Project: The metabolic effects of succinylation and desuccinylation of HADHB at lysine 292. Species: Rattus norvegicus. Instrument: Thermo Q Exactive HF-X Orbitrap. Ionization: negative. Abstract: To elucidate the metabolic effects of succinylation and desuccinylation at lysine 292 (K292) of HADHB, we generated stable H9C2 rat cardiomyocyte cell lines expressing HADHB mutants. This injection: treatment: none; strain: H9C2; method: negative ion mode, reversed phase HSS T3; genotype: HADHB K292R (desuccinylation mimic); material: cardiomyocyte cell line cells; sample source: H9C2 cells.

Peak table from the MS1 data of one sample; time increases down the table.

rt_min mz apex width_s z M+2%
5.38 215.1069 5.3e5 5 - -
5.38 240.0802 4.3e5 39 - -
5.38 764.6100 3.8e5 9 - -
5.39 304.1549 1.4e6 4 - -
5.39 281.1397 1.2e6 11 - -
5.39 114.0186 8.1e5 53 - -
5.39 257.1385 7.5e5 9 - -
5.39 233.1172 6.3e5 8 - -
5.39 221.1179 4.1e5 13 - -
5.39 101.0188 4.0e5 7 - -
5.40 556.2155 3.9e6 5 1 -
5.40 298.9934 2.6e6 3 - -
5.40 272.0885 1.5e6 6 - -
5.40 251.0950 1.2e6 10 - -
5.40 119.0379 8.7e5 5 - -
5.40 163.1119 4.7e5 5 - -
5.40 304.0610 4.4e5 6 - -
5.42 338.0474 2.8e6 5 - -
5.42 316.9778 5.1e5 73 - -
5.42 116.0422 4.7e5 28 - -
5.42 257.8190 4.1e5 16 - -
5.42 523.2867 4.0e5 5 - -
5.42 144.0736 3.9e5 29 - -
5.42 132.8992 3.5e5 12 - -
5.42 720.4948 3.5e5 7 - -
5.43 269.1406 1.6e6 6 - -
5.43 224.0282 1.5e6 4 - -
5.43 277.1446 8.3e5 7 - -
5.43 212.9271 8.1e5 57 - -
5.43 255.0545 7.7e5 4 - -
5.43 133.0496 7.3e5 77 - -
5.43 179.1072 6.3e5 5 - -
5.43 215.0323 4.5e5 36 - -
5.44 135.0804 2.2e6 5 - -
5.44 209.0844 1.6e6 8 - -
5.44 431.2276 1.1e6 5 - -
5.44 320.1849 7.0e5 3 - -
5.44 278.1526 4.7e5 5 - -
5.44 277.1075 4.0e5 12 - -
5.44 508.3355 3.8e5 8 - -
5.45 136.0987 4.0e5 27 - -
5.45 146.0238 3.8e5 11 - -
5.45 91.0274 3.8e5 5 - -
5.47 493.3093 1.8e6 3 1 -
5.47 234.1116 1.2e6 4 - -
5.47 410.3002 9.1e5 4 - -
5.47 443.1697 7.6e5 5 - -
5.47 255.8218 5.8e5 33 - -
5.47 102.8251 5.0e5 4 - -
5.47 818.5823 4.4e5 6 - -
5.47 136.0334 4.1e5 46 - -
5.47 242.1907 3.9e5 10 - -
5.47 762.5148 3.9e5 10 - -
5.47 102.8289 3.9e5 3 - -
5.47 100.0030 3.7e5 27 - -
5.48 447.2833 5.3e6 4 1 35
5.48 471.3249 2.7e6 4 1 -
5.48 509.2846 2.5e6 4 1 -
5.48 209.1181 1.5e6 14 - -
5.48 180.0296 7.2e5 8 - -
5.48 279.2321 6.2e5 75 - -
5.48 324.2179 5.3e5 7 - -
5.48 804.5718 4.6e5 14 - -
5.48 88.9869 4.2e5 31 - -
5.49 285.1264 2.3e6 7 1 -
5.49 590.2013 1.8e6 5 - -
5.49 143.0492 1.5e6 5 - -
5.49 93.0335 4.7e5 38 - -
5.49 724.5186 4.3e5 5 - -
5.50 263.1284 3.5e6 4 1 -
5.50 173.1169 3.5e6 7 - -
5.50 345.0467 5.5e5 9 - -
5.50 167.1069 5.1e5 7 - -
5.50 205.0867 4.6e5 10 - -
5.50 750.5308 4.5e5 5 - -
5.52 249.1128 3.6e6 5 1 -
5.52 165.0909 1.5e6 5 - -
5.52 211.0964 7.4e5 5 - -
5.52 201.1490 7.3e5 9 - -
5.52 234.1580 4.3e5 20 - -
5.53 155.1065 2.1e6 5 - -
5.53 352.2254 9.8e5 4 - -
5.53 393.0446 8.6e5 11 - -
5.53 716.2677 6.8e5 6 - -
5.53 130.0581 5.4e5 58 - -
5.54 256.1909 2.4e6 3 - -
5.54 125.0233 2.1e6 17 - -
5.54 297.0897 1.5e6 4 - -
5.54 301.1647 1.2e6 5 - -
5.54 588.1882 8.6e5 4 - -
5.54 489.2122 6.0e5 5 - -
5.54 498.2635 4.7e5 14 - -
5.54 188.1365 3.7e5 7 - -
5.55 217.1224 5.0e6 4 - -
5.55 141.0909 4.8e6 5 1 -
5.55 166.0504 4.7e6 5 - -
5.55 299.0264 2.3e6 8 1 -
5.55 325.1661 2.1e6 4 - -
5.55 343.1145 7.1e5 4 - -
5.55 764.5986 6.5e5 14 - -
